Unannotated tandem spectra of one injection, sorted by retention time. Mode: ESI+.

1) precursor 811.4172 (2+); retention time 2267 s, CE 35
mz,intensity
666.023,24
679.806,37
680.466,42
722.656,17
723.533,4
728.166,6
736.576,100
737.520,17
788.060,14
793.114,8
994.409,5
1065.368,9
1066.502,6
1164.442,20
1165.500,15
1166.572,6
1221.458,11
1222.528,9

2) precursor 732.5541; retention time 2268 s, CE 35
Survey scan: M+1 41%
mz,intensity
285.238,9
292.354,32
417.182,38
419.273,19
450.218,26
468.273,23
476.304,100
478.301,71
496.489,68
549.078,16
570.159,14
591.578,26
601.585,19
611.028,17
634.618,11

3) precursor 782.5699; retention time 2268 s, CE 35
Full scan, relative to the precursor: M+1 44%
mz,intensity
313.293,8
385.217,10
478.238,18
482.481,8
496.239,76
508.985,6
526.265,100
544.247,11
685.148,14
694.144,10
698.507,7
708.228,12
708.957,9
722.302,26
723.172,10
723.892,21
736.424,11
764.667,13

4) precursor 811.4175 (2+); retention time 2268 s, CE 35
mz,intensity
665.807,14
666.530,19
680.013,68
680.903,13
722.273,10
723.052,12
727.582,6
736.527,100
737.403,23
788.023,19
793.194,8
994.336,5
1065.464,11
1066.449,6
1164.475,19
1165.495,16
1221.491,10
1222.482,10

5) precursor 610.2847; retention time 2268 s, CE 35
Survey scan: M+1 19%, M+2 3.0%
mz,intensity
195.103,20
236.190,12
365.238,18
366.312,5
368.074,11
397.176,100
398.175,29
436.171,14
448.116,98
449.177,25
577.170,25
578.215,9

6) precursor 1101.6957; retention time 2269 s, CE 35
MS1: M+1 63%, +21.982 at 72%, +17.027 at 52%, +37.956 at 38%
mz,intensity
339.261,7
485.255,17
486.227,9
504.332,5
607.202,12
647.235,27
665.262,100
891.390,7
892.398,5
1043.403,18
1083.509,18

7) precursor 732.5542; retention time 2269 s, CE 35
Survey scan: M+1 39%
mz,intensity
318.364,6
333.080,7
468.422,7
476.545,49
478.310,81
494.443,11
496.400,100
504.330,58
522.742,10
545.536,8
549.343,31
590.600,11
591.462,51
610.980,16

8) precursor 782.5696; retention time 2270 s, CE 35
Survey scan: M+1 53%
mz,intensity
358.353,11
478.418,48
496.364,55
526.366,100
544.274,18
598.592,38
599.639,16
638.040,42
641.176,28
664.176,12
678.040,30
685.352,9
707.918,79
722.231,30
722.883,11
723.610,7
764.093,16
765.064,13

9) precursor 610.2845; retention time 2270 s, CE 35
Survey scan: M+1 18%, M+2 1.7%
mz,intensity
195.095,18
236.251,8
365.235,14
366.304,5
368.143,12
397.266,100
398.236,21
436.082,14
448.183,100
449.263,22
577.214,22
578.306,7

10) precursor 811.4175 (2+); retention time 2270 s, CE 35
mz,intensity
665.775,10
666.503,17
680.091,71
680.973,12
722.648,19
728.122,7
736.588,100
737.413,22
788.149,18
788.924,5
792.998,6
1065.449,9
1066.530,7
1164.489,21
1165.467,16
1166.448,5
1221.514,10
1222.503,10

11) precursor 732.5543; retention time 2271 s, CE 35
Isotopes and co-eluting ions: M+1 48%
mz,intensity
341.307,13
380.021,9
450.280,60
468.254,10
476.440,100
478.580,21
496.043,22
496.733,16
504.291,22
505.064,28
518.463,14
522.444,32
549.013,32
590.949,17
591.627,18
601.589,45
688.246,10
696.303,15

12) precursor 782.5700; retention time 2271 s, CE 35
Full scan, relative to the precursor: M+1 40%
mz,intensity
399.218,7
465.197,6
470.350,5
478.569,49
496.307,44
526.323,100
576.851,5
589.793,14
637.923,8
640.505,16
652.409,7
662.130,14
693.880,5
698.741,8
722.261,35
723.093,8
746.190,11
759.167,15

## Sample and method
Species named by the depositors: Spinacia oleracea
MS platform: LTQ-FT (Thermo Fisher Scientific)
Sample: organism: Spinacia oleracea; cultivar: Wasesaradaakari; treatment: UV cut film; tissue: leaf
